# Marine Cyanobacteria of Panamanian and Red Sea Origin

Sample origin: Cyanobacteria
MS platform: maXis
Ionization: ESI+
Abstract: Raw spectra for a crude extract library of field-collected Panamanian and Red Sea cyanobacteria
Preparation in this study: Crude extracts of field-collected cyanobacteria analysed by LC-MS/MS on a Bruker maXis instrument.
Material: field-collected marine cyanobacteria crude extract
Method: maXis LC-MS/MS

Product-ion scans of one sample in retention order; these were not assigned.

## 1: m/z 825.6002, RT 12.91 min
825.5932 = 100
334.1637 = 51
770.5583 = 50
477.3143 = 39
288.1658 = 31
710.5316 = 27
352.1778 = 22
658.4369 = 19
771.5500 = 19
823.5381 = 19

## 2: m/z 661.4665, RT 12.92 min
661.4634 = 100
658.4873 = 30
659.4893 = 25
549.3369 = 22
376.2282 = 18
269.1000 = 14
377.1877 = 13
251.0940 = 12
404.2574 = 11
550.3383 = 11

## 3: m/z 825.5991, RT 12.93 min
825.5941 = 100
477.3182 = 68
334.1631 = 55
389.2011 = 19
770.5551 = 18
486.3558 = 18
478.3239 = 17
551.2769 = 15
286.1456 = 14
350.1660 = 14

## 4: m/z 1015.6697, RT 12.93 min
1015.6667 = 100
955.6625 = 27
956.6548 = 23
352.1837 = 19
416.2030 = 15
381.1964 = 15
398.1964 = 14
954.6301 = 14
370.1978 = 12
932.1310 = 12

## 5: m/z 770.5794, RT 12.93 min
770.5751 = 100
663.4053 = 86
146.1169 = 57
768.5469 = 46
767.6118 = 42
147.1196 = 41
333.1997 = 34
662.3845 = 34
551.2828 = 33
263.0938 = 31

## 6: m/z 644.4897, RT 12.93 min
535.3222 = 100
211.0610 = 88
644.4808 = 50
423.1989 = 49
391.2816 = 33
475.3037 = 31
536.3326 = 29
213.0770 = 25
424.2006 = 25
589.4440 = 20

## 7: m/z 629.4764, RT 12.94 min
629.4743 = 100
374.2199 = 10
167.0735 = 8
627.3329 = 8
376.2284 = 7
627.4531 = 6
247.8261 = 5
262.2731 = 5
360.2312 = 5
626.3080 = 5

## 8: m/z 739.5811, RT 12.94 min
269.1019 = 100
308.1500 = 55
684.5191 = 39
251.0919 = 36
381.2267 = 28
632.4168 = 28
290.1383 = 26
630.4020 = 25
572.3932 = 25
233.0794 = 23

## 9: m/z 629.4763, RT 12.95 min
629.4752 = 100
627.4655 = 20
374.2149 = 19
137.0583 = 15
380.2556 = 15
342.2054 = 14
211.0539 = 12
373.2326 = 11
612.4393 = 9
626.5369 = 8

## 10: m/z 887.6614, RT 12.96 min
887.6582 = 100
885.5493 = 44
591.2532 = 35
609.2708 = 24
255.2330 = 19
608.2583 = 18
487.7383 = 14
531.2334 = 14
550.2489 = 13
559.2265 = 13

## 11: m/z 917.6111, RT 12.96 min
915.6046 = 100
591.2549 = 59
917.6004 = 58
625.2183 = 44
592.2639 = 33
643.2233 = 27
559.2287 = 19
914.6112 = 19
593.1833 = 19
321.1315 = 15

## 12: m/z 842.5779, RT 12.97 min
842.5766 = 100
346.1654 = 23
503.2451 = 18
565.2441 = 18
782.5538 = 12
318.1677 = 12
783.5550 = 8
670.4293 = 7
364.1784 = 6
328.1566 = 5

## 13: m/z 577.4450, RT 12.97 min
577.4445 = 100
295.1889 = 17
575.4257 = 14
296.1964 = 6
237.1501 = 5
535.3975 = 5
574.4561 = 5
536.4173 = 4
574.4045 = 4
253.1406 = 4

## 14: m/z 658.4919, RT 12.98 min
658.4952 = 100
549.3414 = 57
656.4868 = 49
437.2164 = 39
477.3172 = 36
225.0755 = 35
601.4452 = 30
197.0813 = 27
655.5086 = 26
376.2281 = 25

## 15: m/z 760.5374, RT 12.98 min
760.5307 = 100
758.5648 = 26
548.3904 = 19
757.5748 = 19
465.2318 = 15
648.4019 = 14
647.4524 = 11
535.3283 = 11
648.4548 = 10
424.1579 = 9

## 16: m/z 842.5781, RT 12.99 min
842.5764 = 100
346.1650 = 30
318.1693 = 12
300.1594 = 12
670.4329 = 11
782.5544 = 11
565.2452 = 11
503.2465 = 10
364.1761 = 9
282.1491 = 7

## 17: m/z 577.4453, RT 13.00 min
577.4438 = 100
295.1861 = 20
296.1880 = 10
575.4117 = 9
575.4458 = 8
237.1455 = 6
575.3798 = 6
325.2145 = 5
473.6593 = 4
295.0946 = 4

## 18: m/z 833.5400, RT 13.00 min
833.5371 = 100
831.5895 = 76
295.1166 = 68
830.5749 = 67
277.1083 = 55
259.0971 = 40
829.5894 = 30
346.1625 = 29
231.1034 = 21
249.1109 = 18

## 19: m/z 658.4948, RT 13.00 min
549.3404 = 100
225.0758 = 99
437.2159 = 42
179.0704 = 41
656.4800 = 37
377.1917 = 37
467.3381 = 32
550.3414 = 28
207.0652 = 27
658.4963 = 24

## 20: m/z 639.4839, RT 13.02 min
225.0750 = 100
207.0652 = 23
467.3360 = 23
226.0793 = 21
179.0710 = 19
243.0865 = 15
197.0805 = 13
355.2144 = 13
151.0749 = 12
161.0583 = 11

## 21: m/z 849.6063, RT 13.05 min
849.6015 = 100
847.5544 = 42
845.5881 = 33
355.0688 = 31
371.0997 = 27
359.0313 = 19
122.0956 = 17
217.1031 = 15
351.1362 = 14
846.5648 = 14

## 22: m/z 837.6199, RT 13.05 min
346.1656 = 100
782.5511 = 69
364.1756 = 35
300.1625 = 32
282.1483 = 28
670.4272 = 27
837.6185 = 25
318.1731 = 23
503.2466 = 23
783.5615 = 22

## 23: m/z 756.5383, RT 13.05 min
756.5396 = 100
711.3807 = 15
320.1499 = 14
712.3781 = 10
122.0958 = 7
313.2741 = 6
753.5832 = 5
321.1483 = 5
644.4127 = 4
754.5586 = 4

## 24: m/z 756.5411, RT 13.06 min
756.5387 = 100
320.1477 = 18
584.3920 = 10
696.5164 = 9
644.4127 = 8
321.1502 = 7
472.2723 = 6
274.1436 = 6
697.5179 = 6
302.1386 = 5

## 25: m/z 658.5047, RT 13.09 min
225.0758 = 100
658.5009 = 86
601.4443 = 37
489.3180 = 36
546.3749 = 29
207.0653 = 28
549.3386 = 25
179.0691 = 18
161.0596 = 13
377.1931 = 12

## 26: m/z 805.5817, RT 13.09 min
805.5769 = 100
803.5613 = 9
526.0240 = 9
255.2346 = 6
802.5560 = 6
180.0764 = 6
801.5508 = 5
803.6483 = 5
173.0787 = 5
248.1703 = 5

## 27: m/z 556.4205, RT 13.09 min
556.4199 = 100
298.2745 = 20
328.2083 = 14
117.0685 = 12
181.0920 = 10
554.2765 = 10
299.2746 = 10
553.6400 = 10
171.0361 = 8
177.0759 = 8

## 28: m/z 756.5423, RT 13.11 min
756.5393 = 100
320.1504 = 28
584.3926 = 16
696.5188 = 15
644.4128 = 8
256.1335 = 7
697.5197 = 6
274.1438 = 6
302.1389 = 6
585.3949 = 6

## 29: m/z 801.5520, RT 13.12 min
801.5495 = 100
497.3074 = 33
255.2284 = 10
545.3049 = 10
798.4798 = 8
799.6557 = 8
402.0815 = 8
798.6636 = 7
515.2023 = 6
514.2085 = 6

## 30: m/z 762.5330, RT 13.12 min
265.1051 = 100
758.5449 = 80
759.5533 = 50
760.6055 = 40
219.0995 = 26
589.3684 = 25
586.3973 = 23
760.6970 = 23
321.1521 = 21
266.1146 = 20

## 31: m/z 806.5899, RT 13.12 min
806.5847 = 100
802.5554 = 53
360.2317 = 28
803.5504 = 28
804.6384 = 27
546.3177 = 26
804.5867 = 26
173.0788 = 19
498.3155 = 17
346.2171 = 16

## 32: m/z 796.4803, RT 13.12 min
512.2095 = 100
796.4752 = 64
513.2064 = 54
624.3334 = 46
402.0967 = 36
400.0789 = 30
560.4322 = 28
793.5399 = 27
497.3026 = 27
542.4144 = 27

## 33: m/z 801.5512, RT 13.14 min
801.5467 = 100
497.3041 = 26
798.6552 = 13
545.3097 = 11
255.2299 = 9
514.2099 = 9
239.2330 = 9
799.6653 = 8
798.4850 = 7
627.3420 = 6

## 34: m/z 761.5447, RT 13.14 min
761.5498 = 100
757.5394 = 95
758.5455 = 55
759.5613 = 19
320.1497 = 12
698.5159 = 11
585.3966 = 9
697.5206 = 9
279.0848 = 8
646.4216 = 8

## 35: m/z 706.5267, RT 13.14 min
706.5237 = 100
336.2192 = 18
438.2844 = 13
436.2701 = 12
91.0945 = 12
704.5023 = 12
594.3998 = 11
595.3964 = 11
288.1198 = 10
550.4142 = 10

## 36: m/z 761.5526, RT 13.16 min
757.5424 = 100
761.5527 = 87
758.5434 = 76
759.5566 = 39
697.5189 = 13
320.1502 = 9
698.5229 = 9
585.3947 = 9
302.1374 = 9
122.0948 = 8

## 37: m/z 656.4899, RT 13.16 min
656.4882 = 100
544.3582 = 42
225.0780 = 41
432.2330 = 27
546.3732 = 24
489.3166 = 21
601.4504 = 19
549.3406 = 15
207.0629 = 15
434.2502 = 14

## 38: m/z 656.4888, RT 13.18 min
656.4871 = 100
225.0749 = 44
544.3605 = 28
207.0657 = 26
549.3353 = 26
546.3765 = 19
601.4454 = 17
547.3773 = 16
432.2318 = 14
377.1933 = 14

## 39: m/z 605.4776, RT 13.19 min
605.4745 = 100
603.4104 = 20
284.2540 = 8
603.4513 = 7
602.4753 = 7
383.3571 = 6
603.5158 = 6
131.0830 = 6
452.7893 = 6
496.2926 = 6

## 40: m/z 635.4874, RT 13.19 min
635.4865 = 100
353.2362 = 22
225.0764 = 14
633.4129 = 12
593.4515 = 9
295.1826 = 9
207.0653 = 8
179.0730 = 8
135.0773 = 8
264.2664 = 8

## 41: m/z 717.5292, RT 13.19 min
717.5272 = 100
713.6107 = 5
715.5201 = 5
714.4862 = 5
136.1068 = 4
187.1507 = 4
179.0742 = 3
713.0070 = 3
472.3342 = 3
257.2395 = 3

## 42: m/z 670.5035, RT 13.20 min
670.5035 = 100
558.3771 = 46
446.2519 = 33
559.3780 = 32
337.2404 = 10
193.1204 = 10
448.2479 = 9
163.1114 = 8
177.0882 = 8
668.9525 = 6

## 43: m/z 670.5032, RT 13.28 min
670.5023 = 100
558.3766 = 35
446.2521 = 12
559.3804 = 7
447.2528 = 6
448.2585 = 5
334.1269 = 3
122.0982 = 3
428.2250 = 3
668.5314 = 2

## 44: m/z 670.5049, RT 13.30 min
670.5027 = 100
558.3776 = 32
446.2538 = 17
559.3783 = 14
447.2550 = 7
428.2420 = 4
334.1279 = 4
122.0975 = 3
391.1380 = 2
668.5531 = 2

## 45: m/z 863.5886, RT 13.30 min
863.5882 = 100
861.5757 = 73
311.1141 = 24
351.1065 = 18
293.1040 = 16
803.5537 = 15
247.0958 = 14
860.5233 = 12
689.4248 = 11
859.6008 = 10

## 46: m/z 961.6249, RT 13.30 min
961.6234 = 100
958.6586 = 81
959.6631 = 57
349.1301 = 24
423.2046 = 12
901.6021 = 11
957.6458 = 11
303.1279 = 10
388.1736 = 8
898.6462 = 8

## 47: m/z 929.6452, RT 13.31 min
929.6476 = 100
869.6190 = 41
607.2523 = 13
563.3674 = 13
653.2950 = 12
565.2453 = 11
870.6122 = 10
566.2958 = 10
451.2470 = 10
871.6228 = 9

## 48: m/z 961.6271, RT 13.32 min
958.6588 = 100
961.6239 = 93
959.6655 = 84
349.1296 = 49
406.1859 = 19
303.1224 = 18
898.6415 = 18
901.5975 = 16
367.1396 = 16
902.6118 = 15

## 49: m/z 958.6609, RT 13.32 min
958.6578 = 100
349.1271 = 33
956.6358 = 28
898.6317 = 12
367.1381 = 11
350.1335 = 11
899.6335 = 10
423.2000 = 10
406.1891 = 9
901.5946 = 8

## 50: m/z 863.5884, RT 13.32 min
863.5836 = 100
861.5683 = 97
351.1073 = 24
311.1132 = 21
293.1019 = 14
861.6600 = 13
801.5457 = 12
247.0986 = 9
333.0942 = 9
275.0905 = 9

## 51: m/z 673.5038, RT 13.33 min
673.5018 = 100
670.5027 = 42
671.5043 = 30
122.0935 = 13
299.1123 = 12
558.3749 = 11
446.2552 = 10
376.2372 = 9
362.2128 = 8
563.3617 = 8

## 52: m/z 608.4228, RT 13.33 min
608.4199 = 100
284.2598 = 16
606.4903 = 7
331.1810 = 5
299.2877 = 4
124.0749 = 4
457.3287 = 4
469.6941 = 4
605.4174 = 4

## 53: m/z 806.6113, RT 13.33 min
806.6128 = 100
788.5996 = 26
789.5993 = 14
146.1184 = 14
803.5800 = 12
804.6322 = 10
307.2619 = 9
522.3057 = 9
790.6085 = 9
756.5768 = 8

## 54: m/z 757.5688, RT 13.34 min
757.5704 = 100
645.4485 = 20
515.3837 = 20
149.0470 = 5
431.2492 = 5
320.1576 = 5
755.5443 = 5
516.3848 = 4
432.2422 = 4
515.3187 = 4

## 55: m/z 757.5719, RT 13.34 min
757.5688 = 100
515.3820 = 19
645.4442 = 17
432.2340 = 9
225.0446 = 8
431.2533 = 8
516.3817 = 8
646.4536 = 6
533.3183 = 5
515.3005 = 5

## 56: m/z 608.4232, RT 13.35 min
608.4205 = 100
605.4136 = 12
605.4707 = 10
284.2592 = 10
606.4349 = 7
606.5020 = 7
606.3992 = 5
327.2239 = 4

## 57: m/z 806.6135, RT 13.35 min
806.6081 = 100
788.6002 = 33
789.5988 = 27
804.5887 = 12
803.5724 = 10
145.0984 = 9
522.3063 = 9
802.5667 = 9
675.5177 = 9
146.1155 = 8

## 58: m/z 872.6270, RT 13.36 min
872.6236 = 100
870.6057 = 28
760.4863 = 19
420.2020 = 18
374.1958 = 16
815.5684 = 16
812.5997 = 15
305.0999 = 13
815.6287 = 13
644.4401 = 11

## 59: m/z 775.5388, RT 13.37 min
775.5359 = 100
663.4066 = 25
665.4168 = 8
664.4110 = 7
265.0724 = 5
773.5660 = 5
719.4776 = 4
715.5044 = 4
551.2863 = 4
771.5620 = 4

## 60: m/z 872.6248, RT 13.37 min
872.6204 = 100
870.6061 = 44
815.5610 = 12
812.5947 = 11
761.5152 = 10
324.1183 = 8
870.7421 = 8
869.5430 = 8
122.0990 = 8
420.2020 = 7

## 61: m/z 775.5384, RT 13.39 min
775.5372 = 100
663.4069 = 29
267.0874 = 12
551.2837 = 8
719.4721 = 8
664.4109 = 6
605.4020 = 5
221.0829 = 5
285.0999 = 5
335.2162 = 4

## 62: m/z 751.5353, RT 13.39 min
751.5338 = 100
523.3209 = 11
495.2895 = 9
469.2780 = 7
749.5176 = 6
497.3109 = 5
711.3838 = 5
524.3270 = 4
748.5266 = 4
709.3834 = 4

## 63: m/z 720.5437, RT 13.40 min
720.5404 = 100
452.3030 = 26
260.1283 = 12
234.1464 = 12
609.4146 = 10
564.4349 = 9
262.1443 = 8
280.1489 = 7
453.2955 = 7
185.0479 = 7

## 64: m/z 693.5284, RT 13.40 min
693.5262 = 100
411.2641 = 17
691.6544 = 8
691.5193 = 8
281.2800 = 7
436.2643 = 7
353.2328 = 7
519.3719 = 7
652.4860 = 6
439.3412 = 5

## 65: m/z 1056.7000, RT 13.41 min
1056.6956 = 100
444.2020 = 18
416.2031 = 13
398.1972 = 13
395.1317 = 12
996.6667 = 11
217.0986 = 11
426.1935 = 8
997.6845 = 8
445.2064 = 8

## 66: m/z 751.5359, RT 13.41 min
751.5325 = 100
497.3112 = 17
495.2921 = 14
523.3231 = 11
749.5181 = 8
709.3804 = 7
469.2758 = 7
498.3101 = 5
711.3783 = 4
313.2731 = 4

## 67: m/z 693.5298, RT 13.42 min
693.5276 = 100
691.4553 = 11
411.2720 = 9
690.5158 = 5
124.1279 = 5
420.2775 = 4
651.4902 = 4
412.2770 = 3
652.4897 = 3
309.2689 = 3

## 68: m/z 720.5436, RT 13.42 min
720.5386 = 100
608.4139 = 23
452.3042 = 20
234.1480 = 18
453.3033 = 17
548.3974 = 15
564.4246 = 15
390.2712 = 14
717.5269 = 13
392.2791 = 11

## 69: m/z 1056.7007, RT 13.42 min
1056.6971 = 100
444.2057 = 14
1053.7288 = 13
426.1808 = 12
996.6700 = 11
997.6978 = 11
445.1979 = 10
1054.7428 = 9
359.1151 = 9
999.6887 = 8

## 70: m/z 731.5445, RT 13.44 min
731.5433 = 100
729.5728 = 9
102.1249 = 7
729.4040 = 7
358.2220 = 7
175.1544 = 6
497.3706 = 6
728.6504 = 5
729.5300 = 5
409.2643 = 5

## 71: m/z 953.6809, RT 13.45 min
953.6746 = 100
898.6433 = 66
388.1751 = 57
404.1653 = 55
421.2538 = 54
391.2787 = 52
406.1825 = 47
407.1978 = 47
342.1674 = 46
386.1559 = 45

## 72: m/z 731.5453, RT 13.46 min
731.5397 = 100
127.0946 = 9
728.5081 = 8
257.1320 = 7
450.3919 = 7
474.3749 = 7
729.3898 = 5
687.4274 = 4
729.5768 = 4
605.4522 = 4

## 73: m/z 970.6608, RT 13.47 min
970.6541 = 100
418.1819 = 23
910.6304 = 17
912.6273 = 13
390.1956 = 13
351.1096 = 12
372.1805 = 11
968.7135 = 11
419.1866 = 10
283.1640 = 9

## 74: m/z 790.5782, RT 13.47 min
790.5768 = 100
787.5646 = 55
788.5727 = 23
678.4514 = 19
509.3117 = 18
117.0697 = 13
469.3364 = 13
549.3933 = 13
231.0834 = 10
360.2325 = 10

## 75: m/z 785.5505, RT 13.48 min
785.5471 = 100
783.6863 = 43
782.6058 = 41
783.5873 = 37
611.4548 = 33
250.2613 = 31
376.1940 = 30
311.2902 = 26
767.4966 = 22

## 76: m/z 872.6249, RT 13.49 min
872.6214 = 100
323.1127 = 93
305.1019 = 45
870.6071 = 25
815.5637 = 23
287.0902 = 22
812.5993 = 16
816.5643 = 14
362.1593 = 14
277.1068 = 13

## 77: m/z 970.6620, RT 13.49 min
970.6615 = 100
418.1883 = 23
419.1888 = 11
400.1804 = 10
217.1020 = 8
910.6378 = 8
354.1761 = 7
336.1624 = 7
477.3310 = 7
122.0957 = 6

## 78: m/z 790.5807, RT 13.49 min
790.5756 = 100
788.5734 = 40
787.5683 = 35
744.5833 = 13
679.4650 = 12
678.4595 = 10
677.4142 = 9
680.4724 = 9
317.1555 = 9
385.2376 = 9

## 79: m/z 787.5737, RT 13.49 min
787.5714 = 100
469.3281 = 18
678.4596 = 17
786.0462 = 17
785.5850 = 12
548.3986 = 12
360.2472 = 12
679.4816 = 11
725.5717 = 11
784.5782 = 10

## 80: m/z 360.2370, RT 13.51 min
360.2355 = 100
133.0852 = 8
100.0226 = 7
134.1035 = 7
164.0577 = 7
152.0574 = 6
105.0697 = 6
211.8878 = 5
268.3067 = 5
106.0655 = 4

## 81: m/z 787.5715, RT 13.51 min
787.5659 = 100
469.3394 = 25
678.4504 = 21
785.5696 = 19
786.0620 = 18
784.5076 = 16
618.3995 = 12
385.2340 = 12
549.4126 = 11
784.0565 = 10

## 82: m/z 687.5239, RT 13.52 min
687.5171 = 100
685.3591 = 13
684.4324 = 12
578.3788 = 11
360.2351 = 11
685.4352 = 11
577.3748 = 10
619.5226 = 9
685.5284 = 8
298.1566 = 8

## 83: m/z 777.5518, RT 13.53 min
777.5491 = 100
775.5334 = 25
497.3055 = 18
249.0738 = 13
521.3058 = 9
267.0871 = 8
498.3099 = 6
265.0688 = 6
221.0797 = 5
285.1007 = 5

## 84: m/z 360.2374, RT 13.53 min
360.2358 = 100
328.2044 = 12
91.0553 = 12
166.0674 = 11
98.0070 = 7
188.1448 = 7
114.0424 = 6
259.1528 = 5
185.1338 = 5
329.2107 = 5

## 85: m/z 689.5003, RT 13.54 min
689.4963 = 100
687.5199 = 81
577.3709 = 28
465.2437 = 17
579.3680 = 13
403.2522 = 7
119.0926 = 7
686.3633 = 7
309.2819 = 7
131.0851 = 7

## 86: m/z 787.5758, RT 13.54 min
787.5736 = 100
677.4247 = 59
785.5621 = 57
784.5709 = 51
678.4503 = 47
784.5085 = 34
235.1015 = 29
548.3928 = 28
786.0413 = 23
465.2607 = 22

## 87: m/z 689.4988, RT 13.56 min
689.4958 = 100
577.3680 = 27
687.5142 = 27
465.2463 = 19
578.3804 = 13
579.3799 = 9
353.1261 = 7
463.3058 = 6
686.4395 = 5
467.2539 = 5

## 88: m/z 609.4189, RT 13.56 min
609.4142 = 100
331.1834 = 8
607.4660 = 6
270.0565 = 5
560.3284 = 5
566.2901 = 5
355.0844 = 4
606.5037 = 3
442.2326 = 3

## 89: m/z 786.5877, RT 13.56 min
786.5808 = 100
784.5653 = 41
279.0852 = 31
235.0965 = 29
677.4250 = 27
678.4416 = 26
783.5042 = 24
674.4568 = 24
730.5251 = 22
565.2961 = 20

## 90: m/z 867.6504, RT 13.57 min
867.6454 = 100
362.1579 = 100
290.1709 = 80
323.1124 = 76
519.3648 = 66
812.6023 = 66
865.6282 = 51
360.1452 = 46
760.5001 = 39
759.4886 = 38

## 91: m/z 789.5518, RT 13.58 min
789.5494 = 100
786.5846 = 18
677.4238 = 16
787.5846 = 16
279.0851 = 11
678.4302 = 9
729.5227 = 8
617.4048 = 5
785.5645 = 5
618.4094 = 4

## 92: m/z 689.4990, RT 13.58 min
689.4984 = 100
577.3729 = 21
465.2449 = 10
687.5146 = 9
578.3749 = 6
467.2440 = 4
579.3828 = 3
354.1184 = 3
353.1240 = 3
686.4330 = 3

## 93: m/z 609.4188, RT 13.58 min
609.4156 = 100
606.5234 = 12
607.3605 = 9
283.2661 = 8
284.2583 = 8
553.2853 = 8
331.1944 = 7
606.4262 = 6
325.2160 = 5
607.4651 = 5

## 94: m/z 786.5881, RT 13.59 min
786.5886 = 100
279.0858 = 34
677.4252 = 32
617.4033 = 23
235.0964 = 21
729.5291 = 18
784.5719 = 14
207.1027 = 13
565.2966 = 11
674.4602 = 10

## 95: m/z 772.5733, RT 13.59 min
772.5681 = 100
391.2816 = 91
519.3627 = 16
769.5812 = 12
539.3032 = 10
235.1009 = 10
279.1566 = 10
313.2775 = 10
392.2874 = 10
548.3284 = 9

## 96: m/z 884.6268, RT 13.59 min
884.6208 = 100
374.1573 = 24
591.2637 = 22
609.2701 = 21
328.1528 = 16
824.5936 = 15
302.1772 = 13
592.2654 = 12
881.5768 = 11
608.2693 = 10

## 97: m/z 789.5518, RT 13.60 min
789.5493 = 100
279.0867 = 16
677.4245 = 14
786.5853 = 11
729.5267 = 9
617.4053 = 8
787.5884 = 8
297.0979 = 6
730.5329 = 6
235.0963 = 5

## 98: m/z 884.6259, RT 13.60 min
884.6212 = 100
609.2737 = 22
374.1597 = 20
824.6046 = 17
328.1544 = 16
122.0947 = 11
712.4786 = 10
825.6023 = 10
375.1661 = 9
882.6384 = 9

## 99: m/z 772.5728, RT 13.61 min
772.5720 = 100
391.2832 = 57
335.2206 = 49
336.2232 = 17
392.2832 = 17
519.3641 = 16
769.5877 = 15
207.1343 = 11
576.4455 = 11
265.0696 = 10

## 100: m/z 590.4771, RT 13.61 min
590.4750 = 100
587.4153 = 19
588.4064 = 15
338.3384 = 12
588.4792 = 11
587.3542 = 10
407.3740 = 8
587.0224 = 8
